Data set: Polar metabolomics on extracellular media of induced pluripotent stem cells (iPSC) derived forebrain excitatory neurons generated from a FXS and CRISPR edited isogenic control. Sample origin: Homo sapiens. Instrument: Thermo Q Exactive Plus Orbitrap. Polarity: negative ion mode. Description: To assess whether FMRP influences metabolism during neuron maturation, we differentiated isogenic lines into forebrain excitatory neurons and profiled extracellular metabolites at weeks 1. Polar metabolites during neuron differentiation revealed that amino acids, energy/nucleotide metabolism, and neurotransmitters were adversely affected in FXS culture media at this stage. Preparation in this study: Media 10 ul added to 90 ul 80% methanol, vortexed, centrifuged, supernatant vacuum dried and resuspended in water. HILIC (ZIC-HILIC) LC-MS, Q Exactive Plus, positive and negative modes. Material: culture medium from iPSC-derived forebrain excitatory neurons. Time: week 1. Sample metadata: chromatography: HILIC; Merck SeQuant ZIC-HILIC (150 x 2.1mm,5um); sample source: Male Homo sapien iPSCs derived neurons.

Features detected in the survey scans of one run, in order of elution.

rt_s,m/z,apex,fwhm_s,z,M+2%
296,222.062,5.7e4,4,-,-
296,244.120,5.4e4,17,-,-
296,270.111,5.4e4,6,-,-
296,280.132,5.4e4,4,-,-
296,245.116,5.3e4,7,-,-
296,168.077,5.2e4,14,-,-
296,281.116,5.2e4,19,-,-
296,234.099,5.1e4,26,-,-
296,273.111,5.1e4,4,-,-
296,265.085,5.0e4,4,-,-
296,226.093,4.8e4,6,-,-
296,168.049,4.7e4,10,-,-
296,121.003,4.7e4,6,-,-
296,199.081,4.6e4,6,-,-
296,124.039,4.6e4,23,-,-
296,248.115,4.5e4,4,-,-
296,254.116,4.3e4,7,-,-
296,258.111,4.3e4,4,-,-
296,229.109,4.2e4,9,-,-
296,251.069,4.1e4,4,-,-
296,369.131,4.1e4,23,1,-
296,125.071,4.0e4,7,-,-
296,283.095,3.9e4,7,-,-
296,305.127,3.9e4,7,-,-
296,168.081,3.9e4,6,-,-
296,233.104,3.7e4,7,-,-
296,273.076,3.6e4,16,-,-
296,229.092,3.6e4,4,-,-
296,233.068,3.6e4,4,-,-
296,299.126,3.6e4,6,-,-
296,269.080,3.5e4,7,-,-
296,265.148,7.0e4,20,-,-
296,411.103,3.6e4,16,1,-
296,532.177,3.0e4,14,-,-
297,293.176,2.3e5,124,1,-
297,385.071,2.0e5,11,1,38
297,164.003,2.0e5,11,-,-
297,162.055,1.4e5,30,-,-
297,118.065,1.4e5,16,-,-
297,238.002,8.1e4,12,-,-
297,97.003,7.9e4,17,-,-
297,227.093,7.1e4,50,-,-
297,150.041,5.1e4,9,-,-
297,230.093,5.1e4,14,-,-
297,457.271,4.1e4,24,-,-
297,310.130,3.8e4,10,-,-
297,311.114,3.5e4,25,-,-
297,279.100,3.4e4,9,-,-
297,236.079,3.4e4,4,-,-
297,245.104,3.3e4,9,-,-
297,386.182,3.1e4,24,-,-
297,230.082,3.1e4,4,-,-
297,299.114,3.0e4,19,-,-
297,353.138,3.0e4,17,-,-
297,312.122,3.0e4,4,-,-
297,261.110,3.0e4,6,-,-
297,283.120,2.9e4,27,-,-
297,224.027,2.9e4,7,-,-
299,238.128,1.6e5,27,-,-
299,267.066,8.6e4,15,-,-
299,72.992,4.6e4,6,-,-
299,271.119,4.1e4,24,-,-
299,236.105,4.0e4,40,-,-
299,262.095,3.2e4,6,-,-
299,267.123,3.1e4,14,-,-
299,253.131,4.2e4,19,-,-
300,140.071,8.3e4,49,-,-
300,136.990,4.3e4,7,-,-
300,406.903,3.0e4,14,-,-
301,338.037,1.9e5,26,-,-
301,101.023,1.1e5,98,-,-
301,202.108,9.8e4,19,-,-
301,164.088,7.5e4,7,-,-
301,132.867,6.9e4,21,-,-
301,95.060,6.2e4,29,-,-
301,154.086,6.1e4,32,-,-
301,163.039,6.0e4,30,-,-
301,238.073,5.9e4,72,-,-
301,189.089,5.5e4,20,-,-
301,215.105,5.1e4,13,-,-
301,170.081,4.2e4,7,-,-
301,248.054,3.0e4,7,-,-
301,120.032,3.0e4,10,-,-
303,266.119,1.3e5,17,-,-
303,164.004,8.8e4,7,-,-
303,515.107,7.3e4,14,1,-
303,186.041,5.9e4,6,-,-
303,96.044,4.5e4,22,-,-
303,353.116,4.1e4,27,-,-
303,79.956,3.7e4,9,-,-
303,205.092,3.6e4,7,-,-
303,310.108,3.3e4,20,-,-
304,164.082,1.2e5,9,-,-
304,355.136,1.2e5,29,-,-
304,139.006,8.7e4,36,-,-
304,107.049,5.3e4,17,-,-
304,164.058,5.0e4,6,-,-
304,288.047,3.1e4,6,-,-
306,117.020,2.2e5,13,-,-
306,100.998,6.2e4,6,-,-
306,194.905,5.6e4,23,-,-
306,113.023,5.5e4,32,-,-
306,109.003,5.1e4,9,-,-
306,151.070,5.1e4,9,-,-
306,168.041,4.8e4,12,-,-
306,162.041,4.8e4,6,-,-
306,221.068,3.8e4,6,-,-
307,166.017,7.2e4,13,-,-
307,174.041,5.6e4,26,-,-
307,135.038,5.2e4,14,-,-
307,206.068,4.9e4,17,-,-
309,329.049,1.6e5,16,1,-
309,248.150,1.2e5,22,1,-
309,350.028,6.6e4,14,1,-
309,281.151,5.4e4,52,-,-
309,168.049,4.8e4,16,-,-
309,310.029,3.3e4,14,-,-
309,270.976,3.1e4,12,-,-
309,136.039,2.9e4,9,-,-
310,129.018,8.0e4,26,-,-
310,192.077,5.0e4,16,-,-
310,149.071,4.1e4,7,-,-
310,167.107,4.0e4,13,-,-
310,377.118,3.8e4,14,-,-
310,174.086,3.5e4,12,-,-
310,176.065,3.5e4,7,-,-
310,178.025,3.4e4,7,-,-
310,123.038,3.3e4,7,-,-
310,133.991,3.2e4,9,-,-
311,172.957,1.6e5,53,-,-
311,293.144,1.5e5,24,-,-
311,91.039,5.8e4,14,-,-
311,126.055,3.5e4,10,-,-
311,135.050,3.1e4,17,-,-
313,154.946,7.1e4,24,-,-
313,206.046,6.5e4,22,-,-
313,314.123,5.7e4,13,-,-
314,187.041,8.8e4,12,-,-
314,71.012,7.3e4,29,-,-
314,97.003,6.5e4,16,-,-
314,163.112,6.0e4,40,-,-
314,165.018,4.6e4,26,-,-
314,137.939,4.2e4,29,-,-
314,84.044,4.0e4,20,-,-
316,89.026,1.1e5,12,-,-
316,146.024,1.0e5,207,-,-
316,162.959,8.0e4,17,-,-
316,74.992,5.6e4,24,-,-
316,88.996,5.3e4,16,-,-
316,157.086,5.2e4,19,-,-
316,228.932,4.7e4,14,-,-
316,72.992,4.3e4,13,-,-
316,155.045,4.3e4,13,-,-
316,253.145,3.9e4,39,-,-
316,92.013,3.5e4,7,-,-
316,312.012,3.0e4,10,-,-
316,317.149,7.8e4,7,1,-
317,90.970,1.1e5,104,-,-
317,89.020,9.7e4,14,-,-
317,92.032,6.6e4,13,-,-
317,119.035,6.6e4,17,-,-
317,135.038,5.5e4,7,-,-
317,215.140,5.3e4,13,-,-
317,109.003,5.1e4,9,-,-
317,136.998,5.0e4,17,-,-
317,137.054,4.7e4,7,-,-
317,180.041,4.3e4,7,-,-
317,118.065,3.3e4,6,-,-
317,152.082,3.0e4,6,-,-
317,179.093,2.9e4,7,-,-
319,283.164,7.0e4,7,1,-
319,100.984,6.6e4,34,-,-
319,130.080,6.4e4,9,-,-
319,96.976,4.0e4,16,-,-
319,217.084,3.9e4,14,-,-
319,137.071,3.6e4,10,-,-
319,89.050,3.3e4,6,-,-
320,215.064,1.3e5,7,-,-
322,117.020,1.4e5,6,-,-
322,188.077,3.8e4,7,-,-
322,156.066,3.6e4,12,-,-
322,141.020,3.6e4,9,-,-
323,130.091,8.6e4,7,-,-
323,103.039,6.8e4,22,-,-
323,132.867,3.8e4,16,-,-
323,199.098,3.3e4,9,-,-
323,221.067,3.1e4,7,-,-
324,188.092,2.5e5,22,-,-
324,222.077,1.3e5,29,-,-
324,299.066,8.4e4,7,-,-
324,219.077,5.5e4,9,-,-
324,365.038,3.6e4,7,-,-
325,519.155,6.0e4,7,-,-
325,244.897,4.7e4,5,-,-
326,411.057,1.0e5,6,-,-
326,151.039,4.8e4,34,-,-
326,132.093,3.7e4,7,-,-
326,530.240,1.5e5,7,1,-
326,449.183,3.8e4,14,-,-
327,196.072,2.2e5,14,-,-
